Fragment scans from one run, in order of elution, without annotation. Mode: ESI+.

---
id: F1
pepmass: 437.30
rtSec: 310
Mz: [274.256,277.329,281.331,305.276,307.266,317.270,321.395,331.326,333.269,335.324,345.422,347.269,349.265,357.438,361.296,363.371,365.364,373.216,375.283,376.397,377.361,378.359,379.299,387.157,391.324,393.257,394.300,401.202,402.409,405.236,406.242,407.332,408.330,409.190,419.244,420.435]
int: [3,3,3,5,4,6,4,3,6,5,3,3,11,3,5,11,3,4,15,4,42,12,4,7,5,26,8,6,3,100,26,7,3,5,72,22]

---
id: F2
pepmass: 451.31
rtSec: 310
Mz: [235.248,249.110,279.118,293.307,305.190,319.076,321.201,323.234,333.170,335.337,347.337,349.352,363.251,365.301,373.283,375.285,377.312,379.366,387.329,389.284,391.226,392.294,393.298,401.358,405.228,407.267,408.250,415.298,419.285,420.299,421.327,422.687,423.442,433.267,434.381,435.255]
int: [4,4,5,4,5,4,8,10,4,4,13,9,14,4,3,10,24,5,6,12,45,5,3,6,7,33,3,4,100,17,8,4,7,74,10,4]

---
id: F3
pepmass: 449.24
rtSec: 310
Mz: [303.343,305.273,317.238,321.244,329.135,331.269,333.356,335.150,343.281,345.267,347.230,351.012,357.168,360.184,361.277,373.417,374.327,375.260,385.363,387.363,388.371,389.272,390.304,391.365,399.285,403.361,404.688,405.429,413.276,416.386,417.276,418.316,419.256,421.309,431.228,432.198]
int: [4,5,4,8,4,3,4,3,4,5,6,3,3,3,9,9,3,16,6,15,3,29,3,6,7,8,7,36,15,8,100,4,8,5,80,7]

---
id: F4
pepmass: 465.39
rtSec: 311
Mz: [293.128,303.247,305.270,307.313,319.293,321.213,333.203,337.249,347.378,349.320,351.352,359.200,361.207,363.312,375.239,377.321,383.181,389.136,391.222,393.299,401.261,403.209,404.323,405.260,406.297,407.343,415.350,419.321,421.360,429.365,433.242,434.300,435.371,437.293,447.236,448.318]
int: [2,2,5,3,5,2,5,4,3,2,3,4,5,4,4,10,2,8,15,2,4,13,2,36,4,3,5,6,29,8,100,5,4,4,73,8]

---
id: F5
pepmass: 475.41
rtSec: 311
Mz: [249.167,291.310,329.314,331.204,333.300,344.305,345.288,347.340,357.271,361.268,362.390,363.423,371.228,373.371,375.323,387.333,389.318,399.287,401.346,411.062,413.305,415.341,416.351,417.324,425.354,431.324,432.406,433.492,437.527,439.367,443.328,444.386,445.430,447.116,457.353,458.472]
int: [4,3,4,4,2,3,4,7,3,5,22,5,3,4,2,9,3,7,11,5,16,18,4,3,4,35,6,3,2,11,76,8,6,7,100,19]

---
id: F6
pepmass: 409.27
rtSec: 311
Mz: [251.226,253.126,263.205,274.245,279.123,281.221,289.307,291.307,303.260,304.996,307.234,309.230,310.284,319.225,321.284,331.342,333.167,335.330,336.308,337.324,345.263,349.144,350.286,351.328,359.114,363.132,365.224,366.349,373.295,377.263,378.292,379.280,381.024,382.245,391.224,392.317]
int: [4,5,5,3,6,4,5,4,3,6,3,6,3,6,15,4,6,8,7,6,8,39,18,4,22,9,24,7,11,92,16,5,21,4,100,20]

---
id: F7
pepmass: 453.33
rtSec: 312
Mz: [209.252,228.188,321.134,322.390,334.367,339.319,340.348,341.313,349.241,350.430,351.193,363.241,365.344,377.375,379.152,380.319,389.212,391.358,393.140,394.185,403.193,407.390,409.330,410.483,417.103,418.288,421.275,422.318,425.325,435.394,436.223]
int: [3,3,3,17,2,2,4,3,3,2,4,3,3,2,8,3,3,6,18,7,3,3,11,3,6,2,48,14,2,100,10]

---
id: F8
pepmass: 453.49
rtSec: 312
Mz: [209.241,296.360,321.280,322.326,336.344,339.295,340.348,349.319,351.277,353.187,365.355,366.290,377.281,379.271,380.279,381.330,389.215,390.349,391.367,392.224,393.309,394.281,395.142,403.269,404.187,408.322,409.201,410.311,417.272,418.401,421.239,422.317,423.463,425.270,435.345,436.287]
int: [2,2,3,23,2,2,3,3,3,3,6,4,3,13,4,3,3,3,5,4,20,9,3,5,3,5,10,8,5,4,52,28,3,6,100,29]

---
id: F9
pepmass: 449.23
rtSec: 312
Mz: [249.172,263.206,268.188,277.159,278.182,303.206,317.227,319.295,320.248,321.211,332.965,347.270,361.304,363.392,371.261,373.299,375.358,376.419,387.376,388.255,389.305,390.423,391.300,399.263,403.396,404.300,405.345,406.391,407.337,413.283,417.156,418.291,419.262,421.390,431.243,432.433]
int: [3,3,3,4,3,4,6,5,3,4,5,4,9,4,3,9,16,4,18,5,33,10,4,6,4,4,29,5,3,6,100,10,4,7,62,7]

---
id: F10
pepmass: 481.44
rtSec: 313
Mz: [281.296,293.165,307.261,337.326,349.313,351.204,353.159,361.211,363.346,365.165,377.272,379.379,389.368,391.313,393.286,394.655,405.312,406.320,407.288,408.399,417.238,419.390,420.478,421.301,422.356,423.263,431.284,435.187,437.351,438.481,445.418,449.245,450.314,451.452,463.283,464.340]
int: [3,2,3,5,2,4,7,2,3,3,6,5,2,5,7,3,7,2,16,3,5,11,4,27,5,2,4,5,23,4,10,100,8,4,56,6]

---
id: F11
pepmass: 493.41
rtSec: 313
Mz: [305.285,333.039,335.287,347.274,359.262,361.340,363.285,365.284,377.026,387.287,389.221,391.320,393.210,403.320,405.262,407.360,417.281,418.657,419.313,429.219,431.346,433.243,434.519,435.280,443.311,447.380,448.681,449.397,457.304,461.236,462.417,463.385,465.358,475.252,476.368,477.419]
int: [3,3,3,3,3,5,5,6,3,3,6,5,4,4,13,3,8,3,19,3,14,32,3,4,4,3,4,29,6,100,7,5,3,62,6,3]

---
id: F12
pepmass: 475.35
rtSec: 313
Mz: [249.307,331.225,343.248,344.423,347.296,355.331,357.331,361.395,362.310,371.339,387.261,389.411,393.361,399.281,401.279,403.391,411.240,413.283,415.268,417.440,425.154,429.382,431.305,439.319,443.283,444.381,445.345,447.344,457.391,458.422]
int: [5,3,3,3,4,2,2,3,26,3,5,3,2,4,7,4,4,10,16,3,3,4,20,9,52,4,3,8,100,8]

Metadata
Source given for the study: uncultured eukaryote
Instrument: LTQ XL
Preparation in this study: Seawater dissolved organic matter extracted on PPL resin, eluted with methanol; LTQ XL mass spectrometry.
Sample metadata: method: LTQ XL; setting: pier seawater; material: marine dissolved organic matter from seawater; extract: PPL resin solid-phase extraction, methanol eluate
Title: SIO Pierwater Marine DOM extract by PPL Resin
Keywords: Marine DOM
